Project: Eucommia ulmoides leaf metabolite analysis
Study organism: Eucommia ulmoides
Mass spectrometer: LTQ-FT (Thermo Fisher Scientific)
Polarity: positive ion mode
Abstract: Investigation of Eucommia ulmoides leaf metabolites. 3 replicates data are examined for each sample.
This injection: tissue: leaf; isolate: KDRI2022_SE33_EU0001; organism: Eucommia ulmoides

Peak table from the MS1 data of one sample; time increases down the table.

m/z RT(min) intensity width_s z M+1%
757.269 27.66 2.6e4 18 - -
752.314 27.66 2.3e4 16 1 33
891.221 27.70 1.5e4 12 - -
717.276 27.70 1.4e4 18 1 60
380.032 27.73 5.4e4 17 1 17
309.998 27.73 4.6e4 48 - -
810.874 27.73 2.0e4 167 1 18
610.275 27.73 1.5e4 28 - -
942.361 27.73 1.4e4 8 - -
415.150 27.77 2.2e4 32 - -
363.165 27.81 2.1e4 7 - -
311.995 27.81 1.6e4 20 - -
867.215 27.86 5.5e4 20 1 49
271.188 27.86 3.0e4 35 - -
561.186 27.86 1.8e4 10 - -
867.198 27.86 1.8e4 24 1 70
356.134 27.86 1.7e4 11 - -
339.108 27.89 5.7e4 17 1 27
503.191 27.89 4.8e4 14 1 30
361.090 27.89 3.2e4 14 - -
370.592 27.89 1.6e4 6 - -
561.173 27.89 1.3e4 14 1 29
339.100 27.89 1.2e4 14 - -
439.158 28.00 1.7e4 10 - -
434.202 28.00 1.4e4 15 - -
370.592 28.03 2.0e4 15 - -
627.156 28.05 1.9e4 12 - -
1158.297 28.05 1.9e4 10 1 30
1174.320 28.05 1.9e4 18 1 67
598.124 28.08 2.1e4 12 - -
699.141 28.08 1.4e4 12 1 29
464.213 28.11 5.4e4 12 1 20
380.032 28.11 5.1e4 14 1 22
469.168 28.11 3.2e4 12 1 20
371.094 28.11 1.3e4 10 - -
607.166 28.14 3.3e4 14 1 30
415.150 28.14 2.1e4 17 - -
311.995 28.14 1.4e4 31 - -
786.247 28.17 3.2e4 14 - -
379.039 28.17 2.4e4 27 - -
791.202 28.17 2.1e4 14 1 41
609.294 28.20 1.2e4 26 1 26
693.255 28.23 3.2e4 10 - -
621.182 28.27 4.6e4 12 1 29
491.166 28.27 1.5e4 12 - -
307.998 28.31 1.3e4 21 - -
743.205 28.37 1.7e4 14 - -
235.181 28.44 6.1e4 9 1 27
758.209 28.48 3.6e4 24 - -
782.324 28.48 2.8e4 17 1 45
741.146 28.48 2.7e4 24 - -
787.279 28.48 2.4e4 17 - -
741.169 28.48 2.1e4 22 - -
324.602 28.48 1.6e4 11 - -
627.156 28.48 1.6e4 15 - -
307.994 28.48 1.6e4 58 - -
1029.246 28.48 1.6e4 22 1 53
729.276 28.48 1.5e4 15 - -
451.608 28.48 1.3e4 24 - -
591.182 28.51 2.7e4 13 1 31
493.224 28.51 2.2e4 11 1 50
551.192 28.51 2.2e4 13 1 32
786.283 28.51 1.3e4 13 - -
488.270 28.55 3.4e4 6 - -
591.196 28.55 3.1e4 13 - -
586.226 28.55 2.1e4 13 1 35
493.226 28.58 7.3e4 9 1 15
567.098 28.58 4.8e4 15 - -
471.244 28.58 1.7e4 11 - -
551.223 28.58 1.5e4 13 - -
311.995 28.58 1.2e4 29 - -
742.186 28.61 5.6e4 22 1 23
377.042 28.61 3.5e4 41 - -
763.165 28.61 2.5e4 22 1 45
589.080 28.61 2.4e4 11 - -
759.213 28.61 1.6e4 24 - -
867.198 28.65 1.2e4 22 1 65
867.215 28.69 3.6e4 20 1 47
811.228 28.69 3.4e4 14 1 35
806.273 28.69 3.0e4 16 1 39
789.246 28.69 2.7e4 14 1 36
492.244 28.69 2.6e4 16 1 26
497.200 28.69 2.3e4 11 - -
477.150 28.69 1.3e4 20 - -
380.032 28.73 5.3e4 41 - -
235.177 28.73 5.0e4 41 - -
419.170 28.73 4.6e4 9 1 22
378.025 28.73 3.4e4 411 - -
810.373 28.73 2.3e4 116 - -
581.223 28.73 2.3e4 12 - -
621.189 28.73 1.6e4 19 1 29
735.139 28.73 1.4e4 12 - -
713.123 28.73 1.4e4 9 - -
713.143 28.73 1.3e4 14 - -
616.250 28.77 1.3e4 21 1 37
621.206 28.81 1.3e4 19 1 33
339.108 28.92 2.8e4 9 1 24
787.279 28.92 2.1e4 32 - -
361.090 28.92 1.9e4 9 - -
488.213 28.92 1.7e4 16 - -
